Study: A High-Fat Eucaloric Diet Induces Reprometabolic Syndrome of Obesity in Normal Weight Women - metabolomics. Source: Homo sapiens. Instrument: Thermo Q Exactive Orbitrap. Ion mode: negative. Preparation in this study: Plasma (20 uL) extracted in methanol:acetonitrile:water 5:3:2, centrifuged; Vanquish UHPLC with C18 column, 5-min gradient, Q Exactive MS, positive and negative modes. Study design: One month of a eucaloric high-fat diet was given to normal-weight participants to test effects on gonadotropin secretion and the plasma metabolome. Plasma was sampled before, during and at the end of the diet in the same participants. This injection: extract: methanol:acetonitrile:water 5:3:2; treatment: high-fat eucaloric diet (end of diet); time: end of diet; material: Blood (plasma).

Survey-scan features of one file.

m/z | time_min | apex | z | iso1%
118.926 | 0.09 | 2.1e5 | - | -
118.926 | 0.18 | 2.0e5 | - | -
118.926 | 0.30 | 2.1e5 | - | -
100.998 | 0.36 | 1.5e5 | - | -
88.987 | 0.39 | 5.2e4 | - | -
118.926 | 0.42 | 1.9e5 | - | -
116.924 | 0.45 | 4.2e4 | - | -
94.982 | 0.45 | 2.5e4 | - | -
447.927 | 0.47 | 1.3e5 | - | -
693.015 | 0.47 | 4.5e5 | 1 | 68
369.983 | 0.47 | 3.8e5 | - | -
368.985 | 0.47 | 2.3e5 | - | -
445.969 | 0.47 | 1.5e5 | - | -
87.001 | 0.47 | 1.3e5 | - | -
244.998 | 0.47 | 7.8e4 | - | -
365.988 | 0.47 | 7.7e4 | - | -
692.017 | 0.48 | 3.6e5 | - | -
640.094 | 0.48 | 3.5e5 | - | -
696.511 | 0.48 | 1.7e5 | - | -
317.991 | 0.48 | 1.6e5 | - | -
161.960 | 0.48 | 1.6e5 | - | -
522.007 | 0.48 | 1.4e5 | 2 | 95
230.982 | 0.48 | 1.3e5 | - | -
695.513 | 0.48 | 1.3e5 | - | -
243.990 | 0.48 | 1.2e5 | - | -
255.018 | 0.48 | 8.6e4 | - | -
226.987 | 0.48 | 7.8e4 | - | -
689.023 | 0.48 | 6.9e4 | - | -
299.009 | 0.48 | 4.4e5 | - | -
174.997 | 0.48 | 3.5e5 | - | -
687.027 | 0.48 | 3.2e5 | 2 | 78
641.091 | 0.48 | 2.8e5 | 1 | 30
259.014 | 0.48 | 2.7e5 | - | -
420.010 | 0.48 | 1.7e5 | - | -
510.524 | 0.48 | 1.6e5 | - | -
290.005 | 0.48 | 1.4e5 | - | -
686.027 | 0.48 | 1.2e5 | 2 | 119
173.987 | 0.48 | 1.0e5 | - | -
86.751 | 0.48 | 9.4e4 | - | -
511.522 | 0.48 | 9.2e4 | - | -
363.996 | 0.48 | 8.1e4 | - | -
313.996 | 0.48 | 7.4e4 | - | -
206.958 | 0.48 | 6.8e4 | - | -
215.023 | 0.48 | 4.5e4 | - | -
512.022 | 0.49 | 3.9e5 | - | -
677.541 | 0.49 | 2.0e5 | - | -
229.984 | 0.49 | 2.0e5 | - | -
678.540 | 0.49 | 1.8e5 | - | -
336.518 | 0.49 | 1.1e5 | - | -
259.003 | 0.49 | 6.6e4 | - | -
202.987 | 0.49 | 1.9e5 | - | -
501.537 | 0.49 | 1.5e5 | - | -
130.031 | 0.49 | 1.4e5 | - | -
257.008 | 0.49 | 1.2e5 | - | -
217.003 | 0.50 | 1.7e5 | - | -
292.001 | 0.50 | 6.5e4 | - | -
339.014 | 0.50 | 2.6e5 | 1 | 34
659.570 | 0.50 | 1.4e5 | - | -
361.020 | 0.50 | 1.2e5 | - | -
73.230 | 0.50 | 5.6e4 | - | -
304.001 | 0.51 | 4.4e5 | - | -
299.020 | 0.51 | 4.4e5 | - | -
172.008 | 0.51 | 4.2e5 | - | -
353.996 | 0.51 | 4.0e5 | - | -
231.062 | 0.51 | 3.9e5 | - | -
271.025 | 0.51 | 3.8e5 | - | -
100.039 | 0.51 | 3.8e5 | - | -
674.033 | 0.51 | 3.7e5 | 1 | 34
951.159 | 0.51 | 3.4e5 | - | -
283.025 | 0.51 | 3.0e5 | - | -
504.536 | 0.51 | 2.9e5 | 2 | 68
273.073 | 0.51 | 2.9e5 | - | -
583.174 | 0.51 | 2.8e5 | - | -
211.987 | 0.51 | 2.8e5 | - | -
212.959 | 0.51 | 2.6e5 | - | -
330.095 | 0.51 | 2.6e5 | - | -
254.994 | 0.51 | 2.4e5 | - | -
311.020 | 0.51 | 2.2e5 | - | -
345.026 | 0.51 | 2.2e5 | - | -
256.001 | 0.51 | 2.0e5 | - | -
263.010 | 0.51 | 1.9e5 | - | -
140.002 | 0.51 | 1.9e5 | - | -
82.258 | 0.51 | 1.9e5 | - | -
833.574 | 0.51 | 1.8e5 | - | -
73.231 | 0.51 | 1.8e5 | - | -
496.046 | 0.51 | 1.8e5 | - | -
169.977 | 0.51 | 1.8e5 | - | -
257.022 | 0.51 | 1.8e5 | - | -
163.003 | 0.51 | 1.7e5 | - | -
186.979 | 0.51 | 1.7e5 | - | -
262.009 | 0.51 | 1.7e5 | - | -
969.131 | 0.51 | 1.6e5 | - | -
183.993 | 0.51 | 1.6e5 | - | -
240.043 | 0.51 | 1.6e5 | - | -
97.967 | 0.51 | 1.5e5 | - | -
214.025 | 0.51 | 1.5e5 | - | -
719.093 | 0.51 | 1.5e5 | - | -
144.029 | 0.51 | 1.5e5 | - | -
269.009 | 0.51 | 1.4e5 | - | -
337.021 | 0.51 | 1.3e5 | - | -
375.036 | 0.51 | 1.2e5 | - | -
298.012 | 0.51 | 1.2e5 | - | -
75.228 | 0.51 | 1.1e5 | - | -
305.063 | 0.51 | 1.1e5 | - | -
286.982 | 0.51 | 1.1e5 | - | -
323.001 | 0.51 | 1.1e5 | - | -
160.024 | 0.52 | 4.4e5 | - | -
105.018 | 0.52 | 4.3e5 | - | -
101.047 | 0.52 | 4.3e5 | - | -
245.078 | 0.52 | 4.3e5 | - | -
194.927 | 0.52 | 4.1e5 | - | -
444.970 | 0.52 | 4.1e5 | - | -
72.771 | 0.52 | 3.7e5 | - | -
88.039 | 0.52 | 3.2e5 | - | -
405.028 | 0.52 | 2.8e5 | - | -
757.042 | 0.52 | 2.7e5 | - | -
207.014 | 0.52 | 2.6e5 | - | -
354.994 | 0.52 | 2.5e5 | 1 | 31
111.928 | 0.52 | 1.9e5 | - | -
85.028 | 0.52 | 1.9e5 | - | -
391.009 | 0.52 | 1.7e5 | - | -
176.992 | 0.52 | 1.5e5 | - | -
171.076 | 0.52 | 1.5e5 | - | -
97.958 | 0.52 | 1.4e5 | - | -
352.015 | 0.52 | 1.4e5 | - | -
148.051 | 0.52 | 1.4e5 | - | -
563.116 | 0.52 | 1.1e5 | - | -
177.992 | 0.52 | 1.1e5 | - | -
151.947 | 0.52 | 1.1e5 | - | -
643.090 | 0.52 | 4.0e5 | 1 | 48
111.007 | 0.52 | 3.7e5 | - | -
247.094 | 0.52 | 3.3e5 | - | -
321.042 | 0.52 | 2.6e5 | - | -
316.993 | 0.52 | 1.6e5 | - | -
129.066 | 0.52 | 1.3e5 | - | -
112.039 | 0.52 | 1.1e5 | - | -
672.063 | 0.53 | 4.1e5 | 1 | 32
663.062 | 0.53 | 1.8e5 | - | -
543.038 | 0.53 | 1.4e5 | - | -
775.014 | 0.53 | 1.4e5 | - | -
649.046 | 0.53 | 1.2e5 | - | -
170.832 | 0.53 | 4.1e5 | - | -
117.018 | 0.53 | 3.9e5 | - | -
141.066 | 0.53 | 3.6e5 | - | -
402.954 | 0.53 | 2.4e5 | - | -
102.018 | 0.53 | 2.4e5 | - | -
98.965 | 0.53 | 2.3e5 | - | -
96.008 | 0.53 | 2.2e5 | - | -
411.031 | 0.53 | 2.1e5 | - | -
216.070 | 0.53 | 2.0e5 | - | -
194.936 | 0.53 | 2.0e5 | - | -
209.030 | 0.53 | 1.9e5 | - | -
206.860 | 0.53 | 1.3e5 | - | -
256.991 | 0.53 | 1.2e5 | - | -
208.857 | 0.53 | 1.1e5 | - | -
115.002 | 0.53 | 1.0e5 | - | -
154.898 | 0.53 | 9.2e4 | - | -
131.956 | 0.53 | 8.2e4 | - | -
420.927 | 0.53 | 7.7e4 | - | -
106.013 | 0.53 | 7.3e4 | - | -
84.008 | 0.54 | 3.6e5 | - | -
111.019 | 0.54 | 3.0e5 | - | -
378.019 | 0.54 | 2.9e5 | 2 | 43
168.836 | 0.54 | 2.7e5 | - | -
140.045 | 0.54 | 1.8e5 | - | -
446.976 | 0.54 | 1.6e5 | - | -
172.829 | 0.54 | 1.6e5 | - | -
174.828 | 0.54 | 7.6e4 | - | -
150.066 | 0.54 | 6.5e4 | - | -
444.982 | 0.54 | 4.1e5 | - | -
524.985 | 0.54 | 1.2e5 | - | -
710.010 | 0.54 | 8.6e4 | - | -
190.038 | 0.55 | 7.1e4 | - | -
206.869 | 0.55 | 4.1e5 | - | -
148.863 | 0.55 | 3.8e5 | - | -
351.013 | 0.55 | 3.7e5 | - | -
194.946 | 0.55 | 3.5e5 | - | -
208.867 | 0.55 | 2.6e5 | - | -
174.946 | 0.55 | 2.6e5 | - | -
176.935 | 0.55 | 2.2e5 | - | -
445.979 | 0.55 | 1.7e5 | - | -
217.083 | 0.55 | 1.4e5 | - | -
386.990 | 0.55 | 1.0e5 | - | -
370.980 | 0.55 | 1.0e5 | - | -
156.983 | 0.55 | 1.0e5 | - | -
268.871 | 0.55 | 8.9e4 | - | -
299.009 | 0.55 | 6.3e4 | - | -
353.974 | 0.55 | 5.9e4 | - | -
182.861 | 0.55 | 5.6e4 | - | -
80.915 | 0.56 | 4.5e5 | - | -
82.970 | 0.56 | 4.5e5 | - | -
377.957 | 0.56 | 4.3e5 | - | -
246.982 | 0.56 | 4.0e5 | - | -
85.999 | 0.56 | 3.7e5 | - | -
300.005 | 0.56 | 3.7e5 | - | -
129.018 | 0.56 | 3.4e5 | - | -
342.988 | 0.56 | 3.2e5 | - | -
462.991 | 0.56 | 2.9e5 | - | -
355.985 | 0.56 | 2.6e5 | - | -
161.841 | 0.56 | 2.6e5 | - | -
460.993 | 0.56 | 2.5e5 | - | -
106.921 | 0.56 | 2.5e5 | - | -
256.015 | 0.56 | 2.4e5 | - | -
464.987 | 0.56 | 2.4e5 | - | -
147.029 | 0.56 | 2.3e5 | - | -
185.950 | 0.56 | 2.1e5 | - | -
305.977 | 0.56 | 2.0e5 | - | -
159.844 | 0.56 | 2.0e5 | - | -
368.986 | 0.56 | 1.9e5 | - | -
226.976 | 0.56 | 1.9e5 | - | -
131.001 | 0.56 | 1.9e5 | - | -
432.975 | 0.56 | 1.7e5 | - | -
98.972 | 0.56 | 1.7e5 | - | -
152.046 | 0.56 | 1.7e5 | - | -
227.984 | 0.56 | 1.7e5 | - | -
91.965 | 0.56 | 1.6e5 | - | -
351.977 | 0.56 | 1.5e5 | - | -
340.001 | 0.56 | 1.5e5 | - | -
358.980 | 0.56 | 1.5e5 | - | -
441.972 | 0.56 | 1.4e5 | - | -
161.011 | 0.56 | 1.3e5 | - | -
384.484 | 0.56 | 1.3e5 | - | -
382.486 | 0.56 | 1.3e5 | - | -
463.988 | 0.56 | 1.3e5 | - | -
369.984 | 0.56 | 1.3e5 | - | -
149.011 | 0.56 | 1.2e5 | - | -
172.027 | 0.56 | 1.2e5 | - | -
252.974 | 0.56 | 1.2e5 | - | -
180.498 | 0.56 | 1.1e5 | - | -
417.946 | 0.56 | 1.1e5 | - | -
196.894 | 0.56 | 1.1e5 | - | -
224.007 | 0.56 | 1.1e5 | - | -
490.490 | 0.56 | 1.1e5 | - | -
395.967 | 0.56 | 1.0e5 | - | -
178.858 | 0.56 | 9.7e4 | - | -
421.481 | 0.56 | 9.4e4 | - | -
357.995 | 0.56 | 9.4e4 | - | -
422.480 | 0.56 | 9.0e4 | - | -
110.916 | 0.56 | 8.8e4 | - | -
166.061 | 0.56 | 8.6e4 | - | -
488.493 | 0.56 | 8.6e4 | - | -
154.918 | 0.56 | 7.4e4 | - | -
222.010 | 0.56 | 7.4e4 | - | -
466.984 | 0.56 | 7.0e4 | - | -
447.983 | 0.56 | 7.0e4 | - | -
307.974 | 0.56 | 6.6e4 | - | -
176.858 | 0.56 | 6.3e4 | - | -
179.860 | 0.56 | 6.1e4 | - | -
329.483 | 0.56 | 3.9e5 | - | -
123.948 | 0.56 | 3.9e5 | - | -
330.482 | 0.56 | 3.8e5 | - | -
356.983 | 0.56 | 3.5e5 | - | -
299.986 | 0.56 | 2.5e5 | - | -
108.918 | 0.56 | 2.5e5 | - | -
74.939 | 0.56 | 2.3e5 | - | -
409.986 | 0.56 | 2.1e5 | 1 | 43
331.481 | 0.56 | 2.0e5 | - | -
164.835 | 0.56 | 1.8e5 | - | -
407.990 | 0.56 | 1.8e5 | - | -
357.982 | 0.56 | 1.7e5 | - | -
327.486 | 0.56 | 1.6e5 | - | -
129.029 | 0.56 | 1.6e5 | - | -
208.934 | 0.56 | 1.5e5 | - | -
201.802 | 0.56 | 1.3e5 | - | -
118.000 | 0.56 | 9.4e4 | - | -
332.480 | 0.56 | 8.0e4 | - | -
245.043 | 0.56 | 7.4e4 | - | -
182.056 | 0.56 | 7.1e4 | - | -
150.030 | 0.56 | 6.7e4 | - | -
275.481 | 0.56 | 6.5e4 | - | -
65.997 | 0.56 | 5.9e4 | - | -
120.019 | 0.56 | 5.1e4 | - | -
169.006 | 0.56 | 4.8e4 | - | -
250.976 | 0.57 | 3.9e5 | - | -
328.485 | 0.57 | 3.7e5 | - | -
354.986 | 0.57 | 2.9e5 | - | -
149.044 | 0.57 | 1.9e5 | - | -
190.892 | 0.57 | 1.6e5 | - | -
415.948 | 0.57 | 1.6e5 | - | -
383.485 | 0.57 | 1.5e5 | - | -
461.992 | 0.57 | 1.4e5 | - | -
116.003 | 0.57 | 1.4e5 | - | -
193.035 | 0.57 | 1.4e5 | - | -
489.492 | 0.57 | 1.4e5 | - | -
408.988 | 0.57 | 1.3e5 | - | -
174.860 | 0.57 | 1.1e5 | - | -
517.990 | 0.57 | 1.0e5 | - | -
124.990 | 0.57 | 9.7e4 | - | -
138.030 | 0.57 | 9.5e4 | - | -
381.488 | 0.57 | 8.5e4 | - | -
302.981 | 0.57 | 8.4e4 | - | -
170.056 | 0.57 | 7.2e4 | - | -
276.480 | 0.57 | 6.3e4 | - | -
288.998 | 0.57 | 3.8e5 | - | -
191.055 | 0.57 | 2.8e5 | - | -
165.040 | 0.57 | 1.9e5 | - | -
160.061 | 0.57 | 1.8e5 | - | -
156.924 | 0.57 | 1.8e5 | - | -
290.993 | 0.57 | 1.6e5 | - | -
353.987 | 0.57 | 1.2e5 | - | -
180.859 | 0.57 | 1.2e5 | - | -
192.889 | 0.57 | 1.1e5 | - | -
168.831 | 0.57 | 1.1e5 | - | -
434.972 | 0.57 | 1.1e5 | - | -
760.952 | 0.57 | 8.8e4 | - | -
189.040 | 0.57 | 8.2e4 | - | -
437.487 | 0.57 | 8.0e4 | - | -
487.976 | 0.57 | 7.6e4 | - | -
171.040 | 0.57 | 7.3e4 | - | -
485.979 | 0.57 | 6.7e4 | - | -
174.839 | 0.58 | 4.6e5 | - | -
185.056 | 0.58 | 4.4e5 | - | -
195.050 | 0.58 | 3.2e5 | - | -
154.868 | 0.58 | 2.7e5 | - | -
125.000 | 0.58 | 2.4e5 | - | -
157.862 | 0.58 | 2.2e5 | - | -
156.865 | 0.58 | 1.9e5 | - | -
182.031 | 0.58 | 1.9e5 | - | -
167.996 | 0.58 | 1.8e5 | - | -
176.836 | 0.58 | 1.4e5 | - | -
151.873 | 0.58 | 1.4e5 | - | -
200.931 | 0.58 | 1.2e5 | - | -
286.026 | 0.58 | 1.2e5 | - | -
375.985 | 0.58 | 1.1e5 | - | -
221.012 | 0.58 | 1.1e5 | - | -
177.859 | 0.58 | 1.0e5 | - | -
366.985 | 0.58 | 9.6e4 | - | -
198.934 | 0.58 | 9.4e4 | - | -
140.011 | 0.58 | 8.8e4 | - | -
246.882 | 0.58 | 8.7e4 | - | -
210.931 | 0.58 | 8.4e4 | - | -
99.006 | 0.58 | 8.4e4 | - | -
284.993 | 0.58 | 8.3e4 | - | -
139.025 | 0.58 | 7.6e4 | - | -
158.938 | 0.58 | 6.9e4 | - | -
762.950 | 0.58 | 6.4e4 | - | -
295.005 | 0.58 | 5.8e4 | - | -
139.014 | 0.58 | 4.7e4 | - | -
91.002 | 0.59 | 2.7e5 | - | -
130.050 | 0.59 | 1.9e5 | - | -
724.975 | 0.59 | 1.8e5 | 1 | 40
204.994 | 0.59 | 1.7e5 | - | -
463.954 | 0.59 | 1.7e5 | - | -
96.921 | 0.59 | 1.6e5 | - | -
134.035 | 0.59 | 1.6e5 | - | -
167.833 | 0.59 | 1.5e5 | - | -
688.997 | 0.59 | 1.4e5 | 1 | 45
181.000 | 0.59 | 1.2e5 | - | -
126.030 | 0.59 | 9.7e4 | - | -
126.997 | 0.59 | 7.6e4 | - | -
710.980 | 0.59 | 7.6e4 | - | -
786.975 | 0.59 | 6.3e4 | - | -
177.040 | 0.59 | 6.0e4 | - | -
368.835 | 0.59 | 6.0e4 | - | -
306.938 | 0.59 | 5.9e4 | - | -
142.025 | 0.59 | 5.8e4 | - | -
727.978 | 0.59 | 5.5e4 | - | -
255.233 | 0.59 | 5.3e4 | - | -
193.073 | 0.59 | 4.7e4 | - | -
122.974 | 0.59 | 4.4e4 | - | -
401.954 | 0.59 | 4.2e5 | - | -
137.873 | 0.59 | 3.3e5 | - | -
187.041 | 0.59 | 3.2e5 | - | -
166.012 | 0.59 | 3.0e5 | - | -
266.947 | 0.59 | 2.6e5 | - | -
155.951 | 0.59 | 2.4e5 | - | -
244.968 | 0.59 | 1.8e5 | - | -
173.962 | 0.59 | 1.8e5 | - | -
199.010 | 0.59 | 1.7e5 | - | -
112.998 | 0.59 | 1.6e5 | - | -
403.950 | 0.59 | 1.5e5 | - | -
124.014 | 0.59 | 1.3e5 | - | -
155.045 | 0.59 | 9.2e4 | - | -
121.039 | 0.59 | 9.0e4 | - | -
184.942 | 0.59 | 7.7e4 | - | -
112.014 | 0.59 | 7.7e4 | - | -
176.982 | 0.59 | 6.7e4 | - | -
151.006 | 0.59 | 6.6e4 | - | -
112.003 | 0.59 | 6.1e4 | - | -
293.993 | 0.59 | 5.4e4 | - | -
224.980 | 0.60 | 4.4e5 | - | -
157.061 | 0.60 | 4.1e5 | - | -
136.051 | 0.60 | 4.0e5 | - | -
122.035 | 0.60 | 3.5e5 | - | -
107.024 | 0.60 | 3.3e5 | - | -
99.924 | 0.60 | 3.3e5 | - | -
127.000 | 0.60 | 3.3e5 | - | -
201.025 | 0.60 | 3.2e5 | - | -
98.965 | 0.60 | 3.1e5 | - | -
108.019 | 0.60 | 2.8e5 | - | -
114.018 | 0.60 | 2.6e5 | - | -
234.976 | 0.60 | 2.4e5 | - | -
118.898 | 0.60 | 2.3e5 | - | -
187.009 | 0.60 | 2.1e5 | - | -
110.035 | 0.60 | 2.0e5 | - | -
110.023 | 0.60 | 1.8e5 | - | -
171.027 | 0.60 | 1.8e5 | - | -
157.011 | 0.60 | 1.7e5 | - | -
217.003 | 0.60 | 1.6e5 | - | -
152.886 | 0.60 | 1.6e5 | - | -
